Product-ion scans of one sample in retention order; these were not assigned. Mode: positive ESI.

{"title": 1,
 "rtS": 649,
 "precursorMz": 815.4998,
 "msms": {"158.962": 0.79, "204.098": 0.35, "226.953": 1.00, "282.949": 0.44, "294.940": 0.34, "338.949": 0.37, "346.836": 0.36, "362.956": 0.36, "363.935": 0.31, "385.230": 0.33, "399.214": 0.37, "404.945": 0.33, "430.866": 0.33, "438.522": 0.42, "441.289": 0.31, "446.888": 0.35, "448.320": 0.44, "474.927": 0.35, "486.911": 0.36, "595.422": 0.37, "603.369": 0.40, "608.872": 0.35, "635.077": 0.32, "678.900": 0.35, "683.034": 0.48, "723.030": 0.32, "813.564": 0.41, "813.722": 0.46}}

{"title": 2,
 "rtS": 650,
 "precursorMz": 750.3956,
 "msms": {"693.347": 0.03, "695.350": 0.02, "709.379": 1.00, "710.382": 0.46, "711.380": 0.49, "712.382": 0.19, "713.385": 0.04}}

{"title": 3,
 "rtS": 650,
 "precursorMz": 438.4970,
 "msms": {"152.909": 0.02, "171.004": 0.02, "189.997": 0.02, "190.901": 0.02, "193.077": 0.02, "214.252": 0.02, "216.202": 0.02, "242.287": 0.02, "243.292": 0.01, "245.074": 0.02, "258.139": 0.01, "274.826": 0.02, "282.969": 0.02, "315.155": 0.02, "338.388": 0.01, "371.115": 0.01, "371.166": 0.03, "371.219": 0.02, "394.116": 0.02, "395.286": 0.02, "402.265": 0.01, "416.162": 0.02, "418.764": 0.01, "423.412": 0.02, "434.367": 0.02, "435.209": 0.02, "436.947": 0.01, "438.502": 1.00}}

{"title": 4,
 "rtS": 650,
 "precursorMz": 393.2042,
 "msms": {"125.130": 0.05, "143.019": 0.05, "151.010": 0.06, "158.962": 0.11, "173.040": 0.04, "188.978": 0.05, "226.954": 0.07, "325.063": 0.05, "335.743": 0.05, "377.190": 0.06, "383.450": 0.05, "390.255": 0.05, "391.206": 0.05, "391.292": 0.05, "393.209": 1.00}}

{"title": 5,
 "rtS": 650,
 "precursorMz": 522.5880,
 "msms": {"184.887": 0.06, "191.898": 0.05, "215.766": 0.06, "226.952": 0.07, "238.267": 0.07, "248.011": 0.06, "261.124": 0.07, "265.222": 0.06, "306.903": 0.05, "316.184": 0.06, "316.974": 0.07, "320.865": 0.10, "321.875": 0.10, "322.868": 0.06, "329.178": 0.06, "340.155": 0.05, "388.854": 0.06, "394.211": 0.08, "437.280": 0.06, "441.287": 0.06, "455.306": 0.19, "456.859": 0.08, "458.852": 0.06, "479.308": 0.06, "519.340": 0.07, "519.850": 0.07, "520.329": 0.07, "522.593": 1.00}}

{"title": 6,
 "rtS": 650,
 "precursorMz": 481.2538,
 "msms": {"100.993": 0.06, "177.111": 0.05, "189.014": 0.09, "217.040": 0.07, "226.953": 0.05, "243.953": 0.05, "256.964": 0.05, "275.176": 0.07, "277.910": 0.05, "281.034": 0.05, "294.934": 0.06, "297.150": 0.05, "315.155": 0.05, "341.187": 0.05, "357.133": 0.06, "409.256": 0.05, "411.227": 0.07, "439.280": 0.05, "441.163": 0.05, "441.297": 1.00, "441.447": 0.05, "441.664": 0.06, "442.300": 0.32, "443.297": 0.13, "479.262": 0.06, "479.303": 0.05, "479.369": 0.05, "481.258": 0.75}}

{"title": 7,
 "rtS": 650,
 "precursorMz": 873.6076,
 "msms": {"69.962": 0.08, "189.085": 0.09, "226.951": 0.50, "227.006": 0.08, "227.947": 0.08, "287.915": 0.10, "315.162": 0.12, "323.109": 0.08, "355.228": 0.08, "362.923": 0.12, "401.938": 0.15, "427.291": 0.10, "430.912": 0.25, "436.863": 0.09, "438.495": 0.17, "439.496": 0.08, "441.296": 0.73, "441.340": 0.11, "442.298": 0.45, "455.310": 1.00, "456.316": 0.34, "482.319": 0.09, "566.890": 0.13, "700.885": 0.08, "702.857": 0.12, "753.564": 0.08, "800.959": 0.10, "831.288": 0.09}}

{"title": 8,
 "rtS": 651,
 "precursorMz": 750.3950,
 "msms": {"693.348": 0.04, "709.380": 1.00, "710.383": 0.39, "711.381": 0.45, "712.383": 0.18, "713.383": 0.03}}

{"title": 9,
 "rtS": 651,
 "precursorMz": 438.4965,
 "msms": {"109.032": 0.01, "186.223": 0.02, "200.999": 0.01, "214.252": 0.01, "232.976": 0.01, "242.287": 0.01, "270.322": 0.01, "282.779": 0.01, "294.723": 0.02, "302.239": 0.01, "315.152": 0.04, "315.193": 0.01, "327.952": 0.01, "338.143": 0.01, "351.671": 0.01, "369.859": 0.01, "371.173": 0.01, "406.211": 0.01, "417.239": 0.01, "418.248": 0.01, "419.230": 0.01, "435.983": 0.01, "438.503": 1.00}}

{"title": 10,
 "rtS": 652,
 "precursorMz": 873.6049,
 "msms": {"185.103": 0.07, "226.952": 0.31, "227.067": 0.09, "265.963": 0.10, "270.862": 0.07, "294.938": 0.07, "315.151": 0.07, "336.926": 0.07, "362.930": 0.07, "414.958": 0.07, "429.252": 0.07, "430.903": 0.07, "438.502": 0.20, "439.506": 0.11, "441.297": 0.58, "442.299": 0.16, "447.890": 0.07, "455.311": 1.00, "456.313": 0.27, "457.270": 0.09, "500.892": 0.07, "524.877": 0.08, "566.892": 0.09, "583.886": 0.08, "606.947": 0.09, "619.490": 0.07, "741.890": 0.07, "870.604": 0.09}}

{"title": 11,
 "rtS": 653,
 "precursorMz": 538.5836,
 "msms": {"108.078": 0.07, "129.988": 0.10, "135.004": 0.05, "142.166": 0.05, "226.952": 0.14, "227.950": 0.05, "265.959": 0.06, "271.318": 0.05, "282.317": 0.14, "283.324": 0.10, "299.009": 0.06, "299.054": 0.06, "362.924": 0.05, "369.202": 0.07, "394.441": 0.06, "401.939": 0.06, "405.939": 0.05, "412.125": 0.06, "489.814": 0.05, "507.923": 0.06, "512.090": 0.05, "520.587": 0.08, "521.732": 0.06, "522.637": 0.07, "536.343": 0.10, "536.389": 0.10, "536.610": 0.12, "538.590": 1.00}}

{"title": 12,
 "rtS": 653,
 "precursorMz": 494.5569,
 "msms": {"156.987": 0.08, "158.968": 0.18, "226.249": 0.09, "226.951": 0.56, "242.291": 0.12, "271.134": 0.09, "283.177": 0.09, "360.160": 0.09, "362.930": 0.24, "362.998": 0.09, "385.183": 0.09, "408.791": 0.10, "430.879": 0.12, "430.932": 0.09, "436.183": 0.09, "451.782": 0.09, "455.134": 0.09, "455.314": 1.00, "456.124": 0.09, "456.316": 0.34, "457.315": 0.12, "463.280": 0.13, "485.354": 0.09, "490.308": 0.11, "491.303": 0.09, "491.459": 0.09, "492.562": 0.09, "492.810": 0.15}}

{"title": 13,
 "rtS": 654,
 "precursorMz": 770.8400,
 "msms": {"142.836": 0.11, "158.964": 0.13, "197.980": 0.11, "226.952": 1.00, "227.951": 0.17, "248.212": 0.11, "260.106": 0.12, "265.965": 0.17, "306.889": 0.11, "335.226": 0.19, "348.906": 0.11, "362.929": 0.67, "364.938": 0.14, "391.277": 0.11, "422.279": 0.12, "430.914": 0.47, "441.292": 0.22, "469.930": 0.13, "498.826": 0.11, "498.902": 0.49, "499.901": 0.12, "566.891": 0.30, "634.883": 0.27, "686.585": 0.11, "699.848": 0.11, "702.869": 0.13, "704.874": 0.12, "767.532": 0.14}}

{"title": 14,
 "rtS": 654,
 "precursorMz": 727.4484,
 "msms": {"200.954": 0.07, "209.092": 0.10, "214.961": 0.08, "226.951": 0.20, "241.071": 0.07, "269.207": 0.08, "309.149": 0.08, "369.033": 0.08, "369.358": 0.08, "373.696": 0.09, "388.855": 0.07, "409.285": 0.11, "430.907": 0.07, "436.095": 0.07, "456.829": 0.07, "524.822": 0.08, "526.835": 0.08, "541.823": 0.08, "592.806": 0.14, "642.803": 0.07, "657.355": 0.10, "657.402": 0.10, "659.511": 0.08, "685.431": 0.09, "686.439": 0.13, "725.530": 0.08, "725.804": 0.11, "727.458": 1.00}}

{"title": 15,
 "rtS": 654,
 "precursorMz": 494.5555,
 "msms": {"141.124": 0.10, "147.120": 0.11, "158.960": 0.09, "178.986": 0.10, "184.883": 0.08, "226.952": 0.43, "229.849": 0.13, "240.262": 0.09, "266.962": 0.08, "277.108": 0.10, "280.764": 0.12, "290.182": 0.09, "301.095": 0.09, "339.898": 0.14, "362.920": 0.09, "378.873": 0.09, "411.240": 0.10, "423.023": 0.09, "425.261": 0.11, "430.944": 0.14, "455.121": 0.10, "455.312": 1.00, "456.315": 0.53, "464.209": 0.09, "491.061": 0.13, "491.255": 0.13, "491.299": 0.14, "492.291": 0.17}}

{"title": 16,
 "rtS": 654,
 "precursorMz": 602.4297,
 "msms": {"129.987": 0.36, "133.063": 0.26, "161.060": 0.52, "173.078": 0.50, "179.071": 0.51, "207.066": 0.44, "208.071": 0.58, "225.076": 0.97, "226.081": 0.27, "226.946": 0.74, "281.141": 0.30, "333.956": 0.25, "362.922": 0.44, "377.178": 0.26, "412.282": 0.41, "433.253": 0.68, "444.975": 0.27, "488.305": 0.25, "490.318": 0.65, "491.356": 0.26, "493.279": 0.35, "523.400": 0.29, "533.392": 0.26, "545.379": 0.41, "546.380": 0.37, "598.880": 0.32, "599.319": 0.31, "600.434": 1.00}}

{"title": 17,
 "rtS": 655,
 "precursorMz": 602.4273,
 "msms": {"133.067": 0.29, "151.076": 0.26, "160.971": 0.30, "171.095": 0.29, "172.948": 0.28, "173.078": 0.25, "181.078": 0.25, "207.067": 0.39, "220.266": 0.27, "221.964": 0.26, "225.074": 0.60, "226.078": 0.25, "226.951": 1.00, "245.947": 0.27, "249.113": 0.31, "263.135": 0.25, "299.153": 0.26, "306.165": 0.27, "362.930": 0.40, "376.175": 0.27, "395.872": 0.27, "430.923": 0.47, "433.271": 0.30, "488.309": 0.35, "491.316": 0.48, "599.406": 0.32, "599.453": 0.26, "600.432": 0.29}}

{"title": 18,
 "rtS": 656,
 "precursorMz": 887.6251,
 "msms": {"85.988": 0.06, "158.965": 0.12, "175.146": 0.09, "226.951": 0.26, "272.164": 0.09, "317.970": 0.07, "337.927": 0.07, "345.991": 0.07, "362.927": 0.12, "363.920": 0.07, "388.843": 0.07, "400.479": 0.09, "438.521": 0.10, "455.313": 1.00, "456.316": 0.44, "456.838": 0.08, "457.330": 0.09, "464.908": 0.09, "469.285": 0.10, "469.315": 0.11, "515.891": 0.10, "524.840": 0.09, "583.891": 0.08, "711.367": 0.09, "786.812": 0.07, "822.438": 0.08, "884.507": 0.07, "884.731": 0.08}}

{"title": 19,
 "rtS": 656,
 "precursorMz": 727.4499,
 "msms": {"107.966": 0.10, "158.960": 0.07, "185.880": 0.09, "200.960": 0.09, "226.951": 0.17, "253.878": 0.07, "259.109": 0.07, "265.964": 0.07, "294.938": 0.12, "302.097": 0.08, "309.205": 0.09, "320.862": 0.08, "363.255": 0.07, "385.230": 0.07, "401.001": 0.07, "425.089": 0.07, "427.090": 0.07, "443.168": 0.07, "506.277": 0.08, "541.883": 0.07, "592.808": 0.11, "670.463": 0.07, "685.435": 0.15, "686.079": 0.07, "686.426": 0.08, "687.434": 0.07, "725.476": 0.13, "727.456": 1.00}}

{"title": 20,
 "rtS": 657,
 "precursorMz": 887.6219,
 "msms": {"83.930": 0.09, "120.988": 0.06, "158.963": 0.07, "175.958": 0.06, "189.093": 0.07, "189.915": 0.06, "226.948": 0.10, "247.088": 0.07, "294.947": 0.10, "315.161": 0.06, "430.907": 0.06, "438.497": 0.07, "455.134": 0.07, "455.313": 1.00, "456.319": 0.31, "457.256": 0.07, "457.315": 0.12, "469.293": 0.07, "470.293": 0.06, "567.891": 0.06, "582.838": 0.07, "582.968": 0.07, "616.047": 0.06, "770.903": 0.08, "838.849": 0.06, "883.543": 0.06, "884.513": 0.07, "884.601": 0.09}}

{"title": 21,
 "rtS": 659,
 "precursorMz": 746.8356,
 "msms": {"200.954": 0.03, "226.950": 0.04, "693.348": 0.05, "709.380": 1.00, "710.383": 0.30, "711.378": 0.11, "746.846": 0.04}}

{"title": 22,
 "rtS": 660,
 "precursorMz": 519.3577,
 "msms": {"128.959": 0.02, "158.960": 0.03, "209.037": 0.02, "226.946": 0.04, "227.955": 0.03, "270.323": 0.03, "282.309": 0.03, "295.113": 0.06, "305.875": 0.04, "321.193": 0.02, "332.113": 0.02, "362.940": 0.02, "382.900": 0.02, "403.227": 0.03, "407.240": 0.03, "408.242": 0.02, "441.299": 0.05, "443.322": 0.02, "454.296": 0.03, "455.310": 0.10, "460.263": 0.03, "473.841": 0.02, "500.351": 0.02, "516.796": 0.03, "516.981": 0.03, "517.206": 0.03, "517.371": 0.05, "519.363": 1.00}}

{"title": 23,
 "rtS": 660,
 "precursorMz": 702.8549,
 "msms": {"133.091": 0.15, "148.014": 0.10, "158.964": 0.31, "200.147": 0.12, "226.950": 1.00, "227.958": 0.15, "243.121": 0.11, "246.149": 0.10, "256.130": 0.11, "263.148": 0.12, "271.074": 0.13, "284.128": 0.11, "294.935": 0.18, "302.136": 0.12, "320.151": 0.16, "362.925": 0.20, "430.912": 0.88, "432.986": 0.12, "498.897": 0.15, "520.362": 0.10, "528.326": 0.12, "567.894": 0.16, "593.803": 0.10, "640.443": 0.14, "641.448": 0.14, "698.951": 0.11, "699.404": 0.18, "700.472": 0.52}}

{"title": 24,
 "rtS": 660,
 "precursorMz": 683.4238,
 "msms": {"129.987": 0.05, "150.128": 0.06, "158.964": 0.15, "207.111": 0.06, "224.975": 0.05, "225.154": 0.06, "226.951": 0.14, "235.132": 0.05, "253.073": 0.05, "254.176": 0.06, "257.064": 0.05, "263.138": 0.06, "300.973": 0.06, "342.036": 0.06, "456.845": 0.07, "461.028": 0.06, "483.245": 0.05, "501.113": 0.05, "514.319": 0.05, "521.366": 0.06, "556.766": 0.07, "615.865": 0.05, "634.432": 0.06, "641.508": 0.06, "679.458": 0.06, "681.322": 0.06, "681.794": 0.06, "683.431": 1.00}}

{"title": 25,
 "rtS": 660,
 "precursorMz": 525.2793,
 "msms": {"168.959": 0.09, "179.025": 0.09, "199.065": 0.09, "255.291": 0.08, "271.136": 0.08, "271.330": 0.08, "286.306": 0.08, "294.951": 0.11, "320.865": 0.10, "371.157": 0.09, "377.259": 0.11, "386.202": 0.08, "388.840": 0.08, "417.864": 0.09, "422.736": 0.08, "437.479": 0.08, "455.314": 0.34, "456.308": 0.26, "456.834": 0.12, "488.325": 0.08, "522.275": 0.08, "522.378": 0.17, "522.592": 0.69, "522.808": 0.09, "523.273": 0.08, "523.360": 0.09, "523.599": 0.50, "525.287": 1.00}}

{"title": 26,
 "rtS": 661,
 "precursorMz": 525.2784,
 "msms": {"122.092": 0.08, "137.100": 0.10, "155.067": 0.09, "158.960": 0.08, "181.050": 0.10, "184.883": 0.10, "201.039": 0.11, "214.975": 0.09, "251.196": 0.10, "283.314": 0.11, "283.978": 0.12, "293.272": 0.13, "304.971": 0.09, "320.865": 0.09, "320.958": 0.09, "388.852": 0.13, "388.890": 0.09, "439.142": 0.10, "455.313": 0.33, "456.314": 0.17, "456.850": 0.09, "457.315": 0.09, "460.277": 0.10, "461.144": 0.09, "467.254": 0.11, "491.312": 0.09, "522.597": 1.00, "523.596": 0.47}}

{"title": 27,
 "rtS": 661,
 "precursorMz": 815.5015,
 "msms": {"101.021": 0.10, "135.001": 0.12, "150.128": 0.11, "156.987": 0.09, "202.996": 0.10, "226.953": 0.35, "252.869": 0.09, "264.985": 0.09, "265.958": 0.14, "320.865": 0.18, "336.911": 0.09, "359.223": 0.11, "382.874": 0.09, "424.244": 0.11, "430.921": 0.10, "441.299": 0.12, "455.315": 0.14, "503.250": 0.09, "505.167": 0.09, "542.921": 0.09, "648.365": 0.09, "650.845": 0.11, "747.550": 0.10, "751.511": 0.12, "752.511": 0.09, "811.850": 0.09, "813.195": 0.13, "815.512": 1.00}}

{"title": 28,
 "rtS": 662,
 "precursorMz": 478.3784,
 "msms": {"141.169": 0.23, "149.021": 0.17, "158.960": 0.45, "226.916": 0.19, "226.950": 0.24, "243.941": 0.21, "251.159": 0.25, "266.175": 0.17, "284.286": 0.21, "329.196": 0.20, "341.168": 0.25, "344.149": 0.27, "371.170": 0.20, "372.228": 0.27, "395.120": 0.18, "433.302": 0.23, "439.280": 0.20, "439.322": 0.18, "440.336": 0.20, "441.294": 1.00, "444.820": 0.22, "446.765": 0.33, "459.289": 0.45, "475.143": 0.23, "475.315": 0.44, "475.500": 0.19, "476.280": 0.21, "476.354": 0.18}}

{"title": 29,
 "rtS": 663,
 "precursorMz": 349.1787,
 "msms": {"138.106": 0.05, "205.163": 0.05, "218.182": 0.06, "301.219": 0.04, "346.161": 0.04, "347.144": 0.05, "347.217": 0.03, "349.183": 1.00}}

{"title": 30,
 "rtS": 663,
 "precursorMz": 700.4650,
 "msms": {"158.965": 0.54, "165.052": 0.11, "187.079": 0.10, "202.076": 0.12, "205.154": 0.11, "226.950": 0.74, "243.938": 0.11, "246.146": 0.12, "247.147": 0.09, "274.146": 0.09, "288.913": 0.12, "294.943": 0.23, "302.135": 0.12, "303.142": 0.15, "312.302": 0.22, "320.150": 0.18, "360.213": 0.09, "362.925": 0.21, "416.205": 0.12, "430.914": 1.00, "490.858": 0.10, "498.901": 0.21, "499.903": 0.10, "566.895": 0.15, "640.461": 0.45, "641.457": 0.24, "666.923": 0.12, "697.414": 0.17}}

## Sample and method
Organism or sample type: Cyanobacteria
Mass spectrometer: maXis
Preparation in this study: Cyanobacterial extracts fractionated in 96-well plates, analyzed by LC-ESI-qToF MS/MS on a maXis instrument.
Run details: method: LC-ESI-qToF MS/MS, maXis
Project: Cyanobacteria
